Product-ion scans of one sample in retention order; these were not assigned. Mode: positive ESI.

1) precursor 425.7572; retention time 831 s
276.1657   220
226.9506   149
225.1351   923
224.1259   1000
221.1432   295
166.0915   283
144.0747   246
133.0869   652
130.0659   151
89.0586   513

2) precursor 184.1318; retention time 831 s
167.1748   132
166.1275   66
156.1383   1000
143.0029   214
142.9693   31
111.1211   108
98.9833   51
86.0973   706

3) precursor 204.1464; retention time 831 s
204.1455   1000
186.1396   193
158.9736   834
158.1424   178
158.0006   259
145.9651   136
134.1069   443
133.1055   245
132.1005   196
86.0968   179

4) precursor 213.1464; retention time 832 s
195.1731   319
195.1440   611
195.1307   392
195.1009   365
169.0919   433
154.0621   1000
149.1326   226
139.1136   231
135.1204   240
97.0633   225

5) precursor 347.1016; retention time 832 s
329.0885   223
301.0994   160
301.0779   80
301.0541   107
211.0645   1000
189.1286   253
173.0085   242
172.0199   81
172.0028   121
149.0958   150

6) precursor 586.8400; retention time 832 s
565.3062   374
481.2687   910
437.2417   1000
433.2124   328
393.2108   664
305.1573   599
217.1037   325
177.1150   295
133.0839   410
89.0608   375

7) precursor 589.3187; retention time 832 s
589.3134   1000
419.2322   31
331.1778   29
287.1537   32
199.0969   22
177.1135   76
155.0677   46
133.0863   134
89.0598   128
87.0446   32

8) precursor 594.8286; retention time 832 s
453.2009   632
409.1832   613
356.0754   689
355.0710   504
337.0974   622
277.1098   760
249.0544   576
233.0797   697
133.0831   1000
89.0599   947

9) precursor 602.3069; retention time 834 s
475.2292   557
468.1732   424
424.1416   597
401.1612   854
401.1340   461
380.1192   432
336.0872   1000
292.0666   583
248.0343   631
133.0855   492

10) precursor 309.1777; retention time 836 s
309.1808   1000
291.1966   345
291.1510   48
273.1844   153
255.1802   46
221.1539   192
196.0952   56
165.0856   47
117.0906   66
59.0522   36

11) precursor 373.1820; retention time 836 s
373.1830   211
357.0704   1000
355.0727   39
287.0101   33
283.0526   51
270.9767   34
268.9962   493
268.0003   78
266.9998   102
73.0470   49

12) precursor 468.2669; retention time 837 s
468.2704   685
450.2175   1000
422.1016   242
394.0687   351
391.2087   291
376.0493   428
349.1870   275
320.0150   540
227.1737   444
133.0855   476

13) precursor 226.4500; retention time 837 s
210.0390   396
210.0212   243
208.1250   303
197.1258   325
183.1016   227
180.0999   282
152.1069   1000
152.0791   207
135.1136   195
124.1131   351

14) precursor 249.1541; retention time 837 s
231.1243   300
231.0681   120
207.0842   1000
203.0866   38
176.1218   47
161.0936   73
157.1009   177
137.0633   42
129.0711   41
75.0261   117

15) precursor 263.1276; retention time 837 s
263.1238   1000
245.1082   431
245.0504   118
227.1462   138
227.0701   226
217.1125   117
203.0752   107
139.0773   177
139.0385   674
121.0288   179

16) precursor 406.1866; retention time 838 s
406.1892   1000
388.2098   62
388.1641   223
346.1722   57
308.1401   46
228.1832   101
227.1765   40
224.0948   283
206.0829   986
205.0497   221

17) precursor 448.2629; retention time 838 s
344.0182   1000
343.0285   490
343.0034   122
342.0457   183
342.0149   122
177.1120   176
166.0877   369
155.0671   137
133.0869   444
89.0601   177

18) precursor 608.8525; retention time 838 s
586.8249   436
525.2698   550
503.2740   377
481.2603   1000
437.2556   401
437.2370   401
393.2001   381
349.1900   784
305.1716   377
305.1475   482

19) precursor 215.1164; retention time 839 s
215.1177   1000
197.1534   16
197.1107   7
157.1558   8
157.0348   7
155.1412   19
127.1109   113
121.0285   73
109.1019   22
71.0512   6

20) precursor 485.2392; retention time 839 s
467.1607   192
259.0776   683
259.0219   107
241.1480   110
227.1738   1000
223.1282   106
182.1570   120
159.0813   457
147.0814   251
133.0617   103

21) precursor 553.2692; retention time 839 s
525.2976   107
525.2696   62
507.2706   1000
464.2662   48
419.1692   40
327.1039   208
283.1190   33
281.0924   33
231.1217   30
227.1896   67

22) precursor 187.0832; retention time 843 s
187.0864   985
171.9687   303
171.0826   133
145.9555   618
141.9581   1000
140.9838   181
128.9506   416
116.9554   159
99.0792   180
96.9606   122

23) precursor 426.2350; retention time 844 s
423.2079   314
408.2209   728
393.1993   265
381.1281   220
305.1700   225
292.0482   247
196.1175   1000
177.1111   203
133.0857   241
89.0607   373

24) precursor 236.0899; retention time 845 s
218.2015   173
218.1263   144
218.0226   47
190.0860   1000
180.1111   54
177.9903   163
176.1520   50
162.0909   84
159.9808   50
120.0806   421

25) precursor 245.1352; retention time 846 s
227.1256   188
209.1183   1000
191.1059   458
181.1230   286
173.0973   68
163.1102   145
153.1235   50
147.1178   42
145.0993   51
109.1036   62

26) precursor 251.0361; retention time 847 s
251.0385   1000
233.1368   160
195.1237   277
177.1073   186
156.9947   246
145.1225   198
139.0382   88
133.0863   279
101.0952   125
89.0599   347

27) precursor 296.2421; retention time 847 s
278.1971   92
261.1125   89
255.0334   132
251.1856   1000
152.0756   90
135.0800   21

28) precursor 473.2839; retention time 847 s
455.2622   193
426.2875   168
301.0584   239
247.1516   330
227.1768   1000
223.1564   202
223.1398   924
195.1533   328
182.1617   219
102.0915   516

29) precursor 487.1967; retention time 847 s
487.1907   593
470.1724   536
412.1681   1000
384.1780   199
324.1417   235
261.1607   282
257.1359   583
240.1171   349
213.0597   424
149.0989   213

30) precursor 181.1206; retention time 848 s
163.1158   133
163.0885   67
163.0390   1000
147.0813   64
139.9632   69
135.1183   134
135.0792   47
121.0996   83
111.0795   77
93.0703   42

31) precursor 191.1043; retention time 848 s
191.1071   1000
173.0965   583
163.1140   68
149.9511   37
145.1162   50
145.0989   124
133.0624   249
131.0885   95
131.0761   38
121.0660   67

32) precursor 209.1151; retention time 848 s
209.1153   1000
191.1144   730
181.1215   501
173.1045   261
163.1169   360
163.0828   275
153.1308   267
139.0391   321
121.0646   191
111.0435   279

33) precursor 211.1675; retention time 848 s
193.1612   1000
193.1240   466
193.0160   219
183.1420   253
175.1541   443
175.1090   235
155.0479   331
153.1262   329
153.0194   341
98.9841   480

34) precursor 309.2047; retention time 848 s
291.2022   1000
291.1332   237
273.1889   532
268.0622   126
251.0469   113
245.1797   208
221.1550   342
217.1573   152
196.0992   119
165.0932   149

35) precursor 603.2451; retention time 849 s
603.2485   297
528.2143   256
470.1712   1000
444.2081   409
444.1844   265
430.1839   720
413.1569   505
395.1371   194
298.1542   265
240.1091   759

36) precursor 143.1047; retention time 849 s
143.1054   886
125.1319   64
125.0958   1000
107.0893   92
101.0989   28
97.1013   484
83.0863   174
81.0702   49
67.0526   30
55.0571   99

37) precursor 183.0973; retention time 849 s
165.1294   581
165.0862   562
155.1066   254
155.0469   998
141.9598   1000
137.0952   697
127.0145   786
109.1040   320
105.0324   849
97.9690   447

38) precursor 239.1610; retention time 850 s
221.1905   286
221.1502   214
221.1093   464
221.0851   1000
193.1248   467
193.0576   601
181.0510   258
179.1432   257
175.1120   191
165.1171   185

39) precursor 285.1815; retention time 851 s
267.1156   39
253.0816   31
244.0357   32
227.1760   1000
227.0383   48
197.1251   42
186.1490   62
182.1563   47
154.0861   422
126.0905   121

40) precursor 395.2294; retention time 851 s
377.2287   161
377.2042   120
333.2119   31
289.1689   133
245.1516   87
245.1382   104
239.1611   26
201.1121   1000
183.0990   47
157.0896   43

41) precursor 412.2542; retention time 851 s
395.2277   204
394.1534   37
377.2188   697
366.1474   26
348.1152   32
333.1938   78
289.1651   257
245.1396   218
201.1121   1000
133.0846   26

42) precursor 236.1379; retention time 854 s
236.1389   1000
218.1953   68
218.0850   50
194.0959   63
190.0854   479
177.9933   58
162.0999   29
162.0872   26
131.9892   33
120.0811   228

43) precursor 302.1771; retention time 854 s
284.1793   402
284.1095   318
284.0705   466
256.1206   512
244.0472   682
226.0336   312
151.0399   1000
131.0690   665
130.0649   551
121.0603   315

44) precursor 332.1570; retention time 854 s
314.1746   439
314.1544   733
286.1115   479
286.0312   534
244.0511   552
244.0363   740
211.1109   1000
181.0504   637
170.1040   962
169.0987   481

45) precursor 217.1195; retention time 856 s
199.1698   248
199.1083   165
173.0827   204
158.0034   52
155.0676   101
129.1264   436
129.0707   75
111.1169   1000
89.0615   139
69.0704   194

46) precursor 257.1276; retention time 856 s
257.1312   1000
239.1257   78
239.1052   75
239.0707   293
229.1344   449
221.1172   72
211.0607   104
201.1361   69
193.1284   76
145.1238   111

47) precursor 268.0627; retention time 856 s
251.1884   88
250.1191   44
245.0433   312
232.1013   28
227.1796   28
227.0378   1000
222.0360   124
209.0174   40
194.1100   26
136.0635   76

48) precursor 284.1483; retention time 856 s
284.1470   1000
267.1923   77
266.1766   92
266.1348   138
226.0430   127
225.0308   127
210.1004   82
170.1259   74
152.1063   943
96.0458   97

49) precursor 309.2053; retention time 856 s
309.2084   1000
291.1987   674
291.1655   135
273.1865   300
268.0405   392
263.2069   145
235.1647   88
221.1518   299
193.1621   112
171.1035   142

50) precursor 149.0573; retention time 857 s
149.0607   1000
133.0116   39
130.9721   19
121.0296   25
121.0057   14
117.0973   13
105.0362   118
89.0623   120
61.0286   18
59.0568   24

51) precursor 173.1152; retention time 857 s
155.1070   1000
137.0968   45
131.0870   21
128.9506   63
113.9615   30
111.0783   23
109.1010   288
93.0692   20
67.0555   80

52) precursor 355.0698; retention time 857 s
355.0725   1000
339.0507   26
337.1422   30
337.0602   38
297.0643   21
285.0056   33
281.0505   124
268.9771   34
266.9992   350
73.0485   55

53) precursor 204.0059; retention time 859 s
204.0088   359
188.9892   113
176.9813   140
162.9788   81
158.9719   1000
158.0025   302
157.9649   204
148.0052   93
145.9689   215
130.9413   72

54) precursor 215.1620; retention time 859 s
215.1630   424
197.1163   257
197.0807   106
179.1053   120
169.1189   110
157.0360   120
157.0176   82
155.1421   82
127.1113   1000
109.1010   191

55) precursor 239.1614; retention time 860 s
239.1610   1000
223.0765   32
221.1208   37
221.1030   51
221.0869   93
197.0797   55
196.1413   42
196.1288   125
193.0397   48
169.9056   31

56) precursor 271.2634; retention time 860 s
271.2630   1000
253.1475   43
253.1001   561
253.0560   93
230.0445   103
229.2179   171
219.2202   44
211.0810   44
188.9862   52
155.1053   103

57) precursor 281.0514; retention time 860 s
281.0504   1000
263.2100   22
263.1644   58
263.1330   38
263.1174   17
263.0864   39
248.9871   48
223.0651   36
163.1147   27
145.1001   16

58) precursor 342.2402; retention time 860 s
324.1794   56
324.1558   30
314.1786   65
296.1682   24
288.1666   24
183.1049   46
172.1333   1000
143.1192   71
140.1440   27

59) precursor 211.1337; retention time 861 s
193.1305   151
193.1203   190
169.1096   110
165.1340   174
155.0481   128
153.0862   123
149.0598   1000
137.9630   141
105.0321   171
98.9874   269

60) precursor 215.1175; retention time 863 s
215.1181   1000
197.1078   19
197.0657   52
187.0783   43
169.0683   18
157.0377   16
157.0205   17
127.1123   272
109.1023   39
71.0515   25

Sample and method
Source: Aspergillus sydowii
Instrument: TripleTOF 5600
Preparation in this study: Cell-free supernatant lyophilized, extracted with cold acetone, resuspended in water:acetonitrile 95:5. Phenyl-Hexyl nanoLC, TripleTOF 5600+ ESI positive, data-dependent acquisition.
Run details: strain: EXF-12860; material: culture supernatant; method: TripleTOF 5600+ positive, Phenyl-Hexyl nanoLC; time: 4 days; treatment: 5.13 M NaCl
Data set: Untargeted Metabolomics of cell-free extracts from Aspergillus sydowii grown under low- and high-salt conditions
